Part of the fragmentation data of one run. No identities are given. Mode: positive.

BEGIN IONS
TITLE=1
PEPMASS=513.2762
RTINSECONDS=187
126.108 38
142.077 44
147.936 39
151.002 39
164.845 40
174.138 40
184.989 40
190.086 38
213.092 39
215.090 43
230.168 43
234.089 40
241.107 41
253.140 52
281.121 44
289.163 40
299.116 43
301.061 41
333.161 42
341.087 39
365.190 40
381.203 52
393.172 41
436.175 43
457.014 46
481.719 47
510.311 100
511.254 76
END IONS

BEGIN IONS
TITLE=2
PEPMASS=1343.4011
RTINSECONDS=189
263.012 4
285.020 3
350.991 7
407.054 18
408.055 5
463.118 100
464.121 20
465.115 15
466.122 4
903.246 29
904.245 10
905.239 8
END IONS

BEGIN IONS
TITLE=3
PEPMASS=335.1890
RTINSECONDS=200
109.067 26
131.086 18
145.098 14
155.107 22
159.082 18
161.095 15
179.106 19
179.963 27
188.115 15
195.138 21
205.156 18
208.088 16
217.156 14
233.149 22
256.962 25
257.979 24
279.179 23
289.215 14
297.181 27
298.193 15
299.197 29
301.213 19
315.195 27
316.202 18
317.210 33
319.224 29
333.154 30
333.204 100
END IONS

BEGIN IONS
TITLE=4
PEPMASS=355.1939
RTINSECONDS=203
111.082 16
117.074 17
139.076 14
147.119 15
162.992 18
167.086 14
192.108 14
198.241 15
207.084 18
208.094 15
222.116 18
223.147 19
236.017 15
274.055 14
275.156 14
277.139 23
277.181 23
293.218 15
317.220 20
321.182 17
335.216 32
337.181 100
337.249 18
339.190 44
340.196 16
351.143 15
353.171 32
353.224 75
END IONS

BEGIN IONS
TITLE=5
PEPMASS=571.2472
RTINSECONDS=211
111.082 38
178.055 38
195.062 38
197.102 38
210.085 38
221.050 38
224.040 38
246.052 46
283.150 54
295.115 51
299.110 54
323.160 38
368.161 39
371.148 46
382.151 56
385.138 51
397.172 53
407.154 50
411.164 38
415.150 46
432.181 46
435.813 42
492.229 38
496.140 40
524.256 47
527.479 40
569.265 43
569.319 100
END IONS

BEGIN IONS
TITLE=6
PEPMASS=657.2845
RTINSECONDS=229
123.082 35
165.971 41
217.171 29
223.091 29
226.044 31
281.097 100
282.115 31
295.114 57
299.113 44
309.216 44
333.117 31
359.185 32
367.124 40
381.154 40
382.159 43
388.683 41
437.193 93
467.182 31
471.185 34
474.209 32
477.209 36
535.601 32
537.638 30
580.175 30
583.281 36
587.031 33
611.828 40
614.328 33
END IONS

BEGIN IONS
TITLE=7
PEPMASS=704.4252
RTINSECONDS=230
93.068 3
147.066 3
163.108 3
263.016 3
265.040 4
290.207 18
291.206 5
301.136 3
335.122 3
397.097 3
413.674 4
437.193 100
438.197 30
439.200 6
440.197 4
475.992 3
551.273 3
679.070 4
END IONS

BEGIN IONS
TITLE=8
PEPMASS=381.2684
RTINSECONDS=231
131.086 42
143.094 43
150.062 32
161.130 41
163.112 39
165.129 38
173.097 37
177.050 35
180.076 39
189.124 33
193.158 35
208.981 32
210.131 35
215.102 45
226.116 36
240.990 40
269.145 35
277.178 37
291.157 32
307.103 35
309.161 55
309.207 100
316.816 32
321.184 33
321.259 49
328.206 38
341.208 32
363.178 40
END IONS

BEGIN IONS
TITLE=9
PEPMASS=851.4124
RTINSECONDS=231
154.980 9
191.039 7
227.089 9
243.086 8
289.123 8
322.084 9
325.195 8
328.145 8
330.095 8
333.121 8
379.202 8
387.118 8
399.253 9
426.014 8
434.282 7
437.191 100
437.253 9
438.197 32
439.200 8
493.258 9
496.238 10
503.281 10
564.491 9
733.055 9
775.340 8
778.968 8
817.796 11
836.393 9
END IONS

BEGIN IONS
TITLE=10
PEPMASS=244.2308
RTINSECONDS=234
91.052 14
95.084 25
109.104 14
114.054 16
123.122 17
134.975 21
142.041 16
149.091 14
162.974 33
166.963 17
168.984 16
182.190 14
183.118 15
183.173 44
185.008 14
189.159 14
201.016 15
204.122 17
213.084 20
215.082 14
223.076 14
224.112 16
226.125 20
226.216 71
227.199 100
228.203 33
237.073 16
242.122 15
END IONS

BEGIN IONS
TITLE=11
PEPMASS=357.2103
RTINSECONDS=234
143.070 62
155.067 61
175.109 55
180.095 57
188.995 74
194.978 68
212.991 71
215.894 67
220.075 100
237.049 65
246.084 74
247.124 84
255.171 64
255.988 52
257.906 52
263.197 61
271.052 52
277.171 64
285.110 90
291.205 93
301.165 65
312.875 68
316.154 55
323.233 59
324.241 67
325.178 61
328.163 55
335.658 83
END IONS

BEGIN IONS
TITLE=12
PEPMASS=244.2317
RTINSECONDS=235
62.900 14
109.098 16
119.016 15
123.116 21
138.054 18
140.131 14
143.082 13
155.089 13
162.971 17
163.970 16
164.969 15
166.965 15
169.119 15
176.987 15
183.173 78
184.035 14
186.049 16
187.003 13
189.165 17
201.026 22
204.936 13
207.113 16
225.198 21
226.216 48
227.199 100
228.210 15
242.188 14
242.284 14
END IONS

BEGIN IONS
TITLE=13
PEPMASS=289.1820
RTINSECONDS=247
128.071 90
132.093 88
133.106 63
134.956 60
134.981 88
143.976 89
155.089 64
155.970 64
158.965 68
160.131 64
166.867 62
170.016 63
172.127 60
178.951 64
196.966 64
212.071 64
213.009 90
214.061 62
214.988 62
230.086 73
246.930 63
247.100 63
247.137 66
258.116 73
271.172 70
273.208 89
274.210 100
287.159 97
END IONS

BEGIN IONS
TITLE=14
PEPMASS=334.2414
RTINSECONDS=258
97.066 16
105.070 17
115.037 19
131.082 13
139.117 15
151.099 14
153.131 11
165.112 18
179.961 13
180.099 14
204.138 15
205.141 100
206.145 11
216.135 14
242.150 12
245.140 12
246.147 66
247.147 13
257.974 14
277.220 19
288.191 18
290.081 11
299.202 16
316.226 30
317.212 13
319.230 18
332.198 15
332.221 30
END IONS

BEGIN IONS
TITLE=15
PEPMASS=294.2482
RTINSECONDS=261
99.079 13
124.117 10
135.117 25
149.130 10
160.134 22
161.130 27
165.125 11
173.132 16
175.110 11
175.149 11
179.141 31
185.134 13
191.143 11
196.171 38
211.102 10
217.198 13
231.215 18
233.187 10
241.203 19
242.195 10
251.162 16
259.203 36
275.201 19
276.198 10
276.232 31
277.179 19
277.216 100
292.219 22
END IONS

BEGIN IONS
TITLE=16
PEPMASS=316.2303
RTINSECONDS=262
99.966 4
107.136 5
119.088 6
120.095 5
135.122 5
149.062 4
150.094 4
155.089 6
162.973 16
188.115 4
198.127 4
213.008 4
213.069 4
217.024 4
240.988 14
261.086 5
261.153 4
266.127 5
278.080 4
279.143 4
279.236 6
291.932 4
296.233 4
297.178 4
299.198 6
299.265 8
314.171 4
316.226 100
END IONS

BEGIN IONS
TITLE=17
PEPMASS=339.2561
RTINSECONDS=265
125.059 9
139.068 8
153.089 9
163.145 8
207.138 12
214.988 9
223.139 9
226.020 9
232.138 9
257.228 9
258.929 9
263.126 12
263.158 8
277.174 9
277.204 9
287.997 10
291.234 8
292.902 8
302.217 11
303.229 9
309.251 9
312.104 8
319.226 14
320.229 12
323.198 19
325.871 9
337.186 11
337.235 100
END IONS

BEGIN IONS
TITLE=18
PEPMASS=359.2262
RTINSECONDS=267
115.039 14
119.098 14
128.071 14
139.087 14
147.076 13
159.080 14
176.021 14
187.093 14
191.141 23
193.091 27
201.014 15
206.062 15
213.142 14
223.128 15
242.965 14
244.139 15
249.939 15
258.033 14
263.054 14
265.137 14
277.101 16
282.990 14
291.177 13
312.121 15
347.702 14
356.285 26
357.202 100
357.242 22
END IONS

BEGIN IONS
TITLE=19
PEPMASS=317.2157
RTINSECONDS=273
97.995 18
123.029 15
131.083 15
155.106 16
159.115 16
162.971 73
169.021 17
180.986 34
207.115 15
230.083 19
237.114 20
240.987 72
247.002 14
247.170 15
259.004 17
259.169 15
263.914 15
280.131 14
281.191 21
298.164 16
299.198 99
300.202 53
301.214 41
302.205 15
302.233 16
306.068 17
315.195 25
315.226 100
END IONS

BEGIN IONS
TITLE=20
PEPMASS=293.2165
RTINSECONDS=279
71.988 8
93.084 8
95.084 8
99.081 10
100.117 9
117.069 9
160.028 8
160.132 44
165.087 8
170.116 18
213.023 8
214.868 9
214.915 8
220.078 9
221.114 9
222.114 11
229.932 8
238.937 9
245.151 10
257.247 11
273.214 11
274.210 9
275.205 13
277.212 24
278.224 9
279.232 12
284.112 9
291.192 100
END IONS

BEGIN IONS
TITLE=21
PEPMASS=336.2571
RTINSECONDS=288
164.069 26
164.104 46
165.114 26
178.125 26
179.967 38
193.145 74
194.119 28
203.105 34
208.129 50
214.917 35
221.175 37
222.146 40
234.142 31
248.160 79
250.177 42
256.157 27
257.977 33
262.177 33
268.102 32
277.175 34
290.202 28
295.148 26
296.143 26
299.196 32
303.227 44
318.239 100
322.181 29
334.208 94
END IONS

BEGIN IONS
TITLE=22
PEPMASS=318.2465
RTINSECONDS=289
121.107 28
137.062 26
139.108 28
151.112 26
162.969 79
163.084 31
169.094 24
177.095 41
179.964 24
180.985 26
182.846 27
189.091 45
189.165 24
215.181 28
216.110 31
218.084 28
220.935 24
221.104 27
236.133 24
239.162 29
240.989 76
251.190 26
263.248 35
265.147 26
299.205 77
303.206 26
315.238 28
316.225 100
END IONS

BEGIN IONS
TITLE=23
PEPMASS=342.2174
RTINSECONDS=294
99.985 18
105.963 21
111.086 22
120.084 17
130.070 18
137.060 81
149.142 24
175.114 20
186.128 21
214.180 18
222.197 18
245.154 17
249.182 32
262.039 18
267.089 23
277.183 100
278.184 29
283.110 17
298.941 18
299.171 19
301.075 18
313.072 21
322.177 20
323.195 34
324.200 22
340.194 21
340.268 22
342.213 50
END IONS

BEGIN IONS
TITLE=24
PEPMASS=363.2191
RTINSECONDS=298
107.054 34
122.037 40
157.098 36
158.960 33
168.088 38
181.122 33
204.901 35
210.902 37
218.098 33
226.953 37
235.131 34
237.159 33
241.160 32
269.331 37
280.148 43
285.907 34
289.163 32
294.115 38
295.079 40
302.977 37
319.268 58
325.220 36
326.366 35
327.154 36
330.225 32
341.113 35
360.260 36
361.231 100
END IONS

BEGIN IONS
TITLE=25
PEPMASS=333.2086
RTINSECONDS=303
94.025 9
108.040 15
131.086 9
151.097 24
164.101 15
165.112 100
168.928 10
180.101 18
182.115 11
189.088 10
194.114 25
194.144 11
206.143 10
220.133 12
221.113 10
234.146 20
237.113 9
264.241 9
276.190 14
276.942 9
279.129 9
288.210 10
301.030 9
313.216 9
317.204 17
318.241 59
331.208 15
333.206 59
END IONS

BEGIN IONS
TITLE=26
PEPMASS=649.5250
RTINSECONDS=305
108.037 5
136.073 6
156.994 6
158.053 5
165.115 11
168.930 4
193.116 4
194.055 5
194.112 4
220.134 5
229.076 4
234.143 4
255.139 5
318.237 12
334.232 5
335.238 4
336.250 100
337.092 5
337.256 30
338.219 4
338.253 7
339.259 5
353.201 5
433.772 4
546.652 5
569.263 4
601.426 5
605.944 5
END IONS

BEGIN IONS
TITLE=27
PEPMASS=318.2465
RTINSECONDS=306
105.062 33
105.080 19
131.084 30
134.102 30
136.122 34
155.087 30
161.128 36
162.135 30
162.970 100
168.124 48
188.151 32
232.854 36
234.960 39
239.128 31
241.989 35
263.187 27
270.924 34
279.060 33
282.113 33
299.199 30
302.939 39
303.227 32
316.156 35
316.207 36
END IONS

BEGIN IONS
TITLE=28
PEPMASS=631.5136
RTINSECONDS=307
165.112 3
180.099 3
318.240 100
319.242 17
320.250 7
334.236 5
336.252 11
END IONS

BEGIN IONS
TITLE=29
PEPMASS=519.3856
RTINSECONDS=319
93.070 9
121.065 8
169.995 8
191.152 8
195.060 8
206.114 100
207.118 13
213.095 9
225.051 10
255.078 10
263.019 8
263.235 9
275.127 8
282.207 8
296.259 8
336.252 97
337.253 52
338.270 8
347.186 9
360.136 9
365.359 8
409.189 8
441.148 8
444.142 9
445.531 8
450.110 9
453.301 10
460.172 8
END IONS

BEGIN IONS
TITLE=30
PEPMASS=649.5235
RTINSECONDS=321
98.975 3
149.098 4
151.090 5
171.155 4
206.116 24
207.118 4
264.156 4
270.174 3
285.135 3
318.188 3
318.236 6
333.154 8
334.226 5
334.244 6
336.250 100
337.256 21
338.258 5
352.231 5
450.131 3
506.292 4
525.728 3
END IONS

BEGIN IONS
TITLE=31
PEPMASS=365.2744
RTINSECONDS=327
111.044 87
115.110 89
137.059 64
165.093 100
179.071 68
185.046 85
189.036 79
219.093 79
227.218 70
271.049 87
277.184 83
286.314 77
301.223 81
307.135 77
309.172 68
313.121 91
317.206 87
330.243 94
335.202 66
346.201 83
347.255 62
348.260 77
363.249 79
END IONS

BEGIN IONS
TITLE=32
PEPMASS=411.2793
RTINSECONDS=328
137.059 13
139.106 10
156.039 31
169.044 19
197.788 10
225.070 12
233.006 10
240.129 24
241.143 12
241.200 13
244.236 12
246.118 11
255.122 19
259.121 10
267.124 10
268.143 10
281.137 100
281.178 11
282.147 19
296.259 10
333.146 11
336.986 11
370.241 11
371.165 20
375.175 12
393.265 13
409.155 11
409.244 15
END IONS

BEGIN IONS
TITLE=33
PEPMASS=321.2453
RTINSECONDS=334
113.099 31
150.001 33
164.971 28
165.078 33
173.092 26
188.129 26
203.139 28
205.121 27
207.144 30
235.132 25
238.077 27
241.990 25
242.306 36
244.971 25
246.116 25
252.919 26
267.216 24
275.196 32
293.212 26
300.337 31
301.114 24
301.213 42
302.272 26
303.234 41
304.226 24
305.249 27
319.131 38
319.238 100
END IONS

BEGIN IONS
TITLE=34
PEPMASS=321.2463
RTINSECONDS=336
113.080 28
117.048 34
134.172 39
134.987 30
149.132 30
162.972 50
166.159 27
189.179 33
191.138 30
200.169 28
206.112 32
214.924 31
215.991 27
238.190 36
240.995 28
242.276 27
255.006 34
259.186 29
275.210 32
278.112 36
285.225 55
287.687 27
291.113 32
296.928 36
301.211 47
303.232 45
306.184 33
319.238 100
END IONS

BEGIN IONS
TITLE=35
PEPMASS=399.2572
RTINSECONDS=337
98.981 4
105.009 4
117.846 6
133.065 6
173.024 5
181.066 6
199.072 61
200.074 9
239.245 5
243.127 7
255.104 7
277.092 6
277.884 5
297.172 5
299.013 7
299.161 100
300.167 13
303.248 6
318.234 5
321.240 25
322.240 6
324.259 5
328.232 5
348.162 5
356.219 5
360.299 5
368.138 5
377.213 5
END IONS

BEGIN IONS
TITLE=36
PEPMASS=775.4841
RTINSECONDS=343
153.049 5
169.096 5
195.032 5
221.055 5
233.115 5
234.137 5
259.102 6
301.168 5
313.265 6
321.140 16
337.105 6
361.163 5
365.197 5
369.223 5
379.297 10
381.209 6
395.196 5
400.252 5
407.291 5
421.232 100
422.228 13
423.250 5
479.180 5
509.255 6
528.330 5
535.380 5
576.280 6
626.775 6
END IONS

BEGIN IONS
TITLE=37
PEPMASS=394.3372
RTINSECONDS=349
99.046 16
105.066 18
151.075 21
161.054 18
161.133 17
165.090 22
166.051 16
195.074 21
203.925 20
226.951 18
227.083 18
245.076 17
251.165 18
253.197 21
267.857 18
268.992 17
270.224 19
282.976 18
295.120 18
309.172 31
317.208 100
318.213 28
319.220 19
335.165 17
336.059 18
387.189 21
391.222 20
392.250 30
END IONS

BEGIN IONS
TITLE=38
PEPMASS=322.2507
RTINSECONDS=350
118.077 5
127.008 5
134.058 5
162.094 5
168.055 6
174.096 5
176.011 4
192.031 5
207.207 6
239.094 5
241.108 5
241.995 4
275.150 6
305.258 5
320.256 100
320.332 4
END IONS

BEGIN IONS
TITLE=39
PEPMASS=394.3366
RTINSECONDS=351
109.111 44
123.079 50
149.130 39
170.014 40
181.055 50
189.075 44
202.213 40
203.048 44
257.187 45
263.219 58
279.086 48
282.137 44
285.184 45
290.105 44
297.117 39
317.212 100
335.169 49
335.199 46
347.654 44
351.039 53
353.181 59
357.102 39
375.248 41
377.267 38
379.269 38
387.154 45
391.100 48
392.321 40
END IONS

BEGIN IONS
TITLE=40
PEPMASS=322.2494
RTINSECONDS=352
80.963 8
89.035 7
135.079 6
149.125 5
156.127 10
167.985 7
171.116 7
175.143 7
185.049 8
198.145 7
206.168 6
224.202 6
243.872 5
255.177 6
263.239 6
276.205 8
298.116 6
302.212 8
302.998 5
303.229 6
305.212 7
319.194 5
320.133 5
320.183 9
320.220 7
320.256 100
322.246 16
END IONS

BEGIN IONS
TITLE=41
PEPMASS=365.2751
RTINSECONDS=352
113.063 7
124.095 8
151.075 7
152.083 7
163.112 11
165.089 9
175.111 7
181.119 11
195.057 8
207.136 9
209.157 8
236.779 8
241.915 7
246.115 7
263.090 9
287.320 8
292.231 8
305.243 43
319.266 10
320.263 10
329.248 8
331.732 8
337.285 11
345.300 10
347.258 100
348.260 37
349.267 9
363.220 8
END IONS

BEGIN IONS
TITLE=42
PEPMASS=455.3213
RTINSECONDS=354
142.089 48
150.138 50
162.102 45
173.116 77
179.034 45
183.010 45
197.019 54
239.029 58
274.121 46
284.099 50
305.178 47
334.161 55
336.099 58
336.155 48
341.185 92
342.231 46
343.221 77
347.168 48
352.121 47
363.255 71
364.843 46
391.238 46
397.717 60
411.189 72
414.703 50
418.282 46
435.160 100
453.291 78
END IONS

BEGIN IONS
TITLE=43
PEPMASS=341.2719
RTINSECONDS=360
99.042 67
110.106 50
115.001 57
127.037 75
155.109 54
179.116 58
180.996 84
185.024 60
197.122 62
199.106 63
244.074 57
251.234 55
253.213 57
261.144 51
263.100 50
273.150 67
275.203 51
280.141 54
281.181 60
299.152 100
300.160 51
307.264 86
309.182 62
325.204 91
337.213 51
339.164 59
339.247 89
339.303 59
END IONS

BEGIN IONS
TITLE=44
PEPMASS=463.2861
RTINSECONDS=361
108.874 68
153.095 91
183.029 72
188.104 64
192.080 74
215.020 77
219.096 100
220.113 68
221.134 88
235.110 94
277.096 70
309.191 72
313.131 68
330.185 72
340.253 75
344.196 67
347.965 74
349.869 65
355.223 68
358.800 74
375.105 72
382.256 74
394.112 71
400.177 65
420.196 67
427.288 71
445.288 67
460.253 68
END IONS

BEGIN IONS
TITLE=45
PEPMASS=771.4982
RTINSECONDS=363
159.123 6
202.017 6
235.140 5
277.158 6
287.126 5
353.253 6
357.117 5
357.207 9
367.184 5
379.229 5
425.156 7
427.177 5
447.218 5
453.146 7
460.309 6
467.192 6
469.751 6
482.191 7
507.312 6
617.270 7
658.776 6
749.376 6
750.536 6
751.322 6
760.861 8
767.402 7
769.386 11
771.487 100
END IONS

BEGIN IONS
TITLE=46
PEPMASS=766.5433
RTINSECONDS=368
107.093 97
117.091 62
121.063 54
123.080 51
133.092 51
149.098 59
199.027 60
270.892 100
315.238 90
320.240 55
335.115 53
337.136 56
352.110 63
354.122 54
410.084 54
450.190 55
457.347 60
492.773 68
511.346 58
512.138 59
512.724 56
551.315 56
603.111 71
619.715 63
627.125 53
685.366 53
754.856 55
763.444 58
END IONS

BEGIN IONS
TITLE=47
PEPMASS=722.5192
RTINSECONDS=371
121.099 39
133.082 40
147.079 39
149.055 45
177.117 50
185.082 39
226.956 41
244.134 44
247.205 41
259.065 41
291.228 41
297.183 41
314.273 39
322.242 47
350.157 50
418.877 42
420.186 42
438.341 45
446.361 40
511.437 39
512.720 39
526.758 42
603.778 41
620.916 40
622.633 39
705.491 100
719.492 61
720.438 43
END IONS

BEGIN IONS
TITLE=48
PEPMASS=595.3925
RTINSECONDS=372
107.968 89
141.056 76
170.055 67
196.918 79
200.107 77
202.077 70
234.150 70
243.116 95
250.084 68
295.113 64
305.004 73
318.849 61
342.276 59
381.100 61
422.113 80
425.193 76
442.198 70
455.319 62
465.220 70
467.225 61
473.711 100
496.287 73
502.817 65
504.273 98
513.220 70
515.309 62
526.260 62
591.888 68
END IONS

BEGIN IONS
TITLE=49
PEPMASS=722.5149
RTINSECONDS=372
121.059 46
123.040 42
133.086 36
173.090 38
186.082 46
223.148 41
226.950 38
248.204 40
251.083 39
272.105 43
295.076 50
313.216 40
318.213 39
335.162 38
367.230 38
370.655 47
389.244 40
420.270 43
454.135 38
455.208 39
540.296 41
573.241 42
613.390 38
646.324 38
658.790 37
680.783 42
689.859 37
722.506 100
END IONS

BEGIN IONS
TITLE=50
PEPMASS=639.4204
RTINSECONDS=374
140.140 61
153.108 66
169.049 69
171.066 55
175.006 53
175.151 59
177.164 64
184.105 58
209.119 54
293.058 60
304.153 68
335.202 54
359.079 54
368.230 53
385.175 53
389.110 53
399.186 62
403.112 54
500.227 56
506.778 64
551.694 54
553.295 100
554.292 81
561.757 60
610.858 61
619.294 68
636.461 95
637.825 65
END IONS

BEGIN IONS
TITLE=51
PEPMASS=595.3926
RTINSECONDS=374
141.049 43
142.065 60
171.061 40
187.142 47
230.104 48
243.113 43
258.187 46
260.167 39
262.097 38
277.108 38
301.137 46
313.277 41
330.120 41
331.175 45
339.116 41
343.252 39
367.218 48
430.185 41
433.217 48
465.203 50
468.238 63
469.238 41
494.209 41
509.276 100
562.248 46
575.403 41
581.782 59
592.435 39
END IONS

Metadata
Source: Cyanobacteria
Mass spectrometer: maXis
Preparation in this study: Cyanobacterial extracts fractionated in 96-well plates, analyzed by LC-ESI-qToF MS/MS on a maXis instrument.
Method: LC-ESI-qToF MS/MS, maXis
Project: Cyanobacteria
Repository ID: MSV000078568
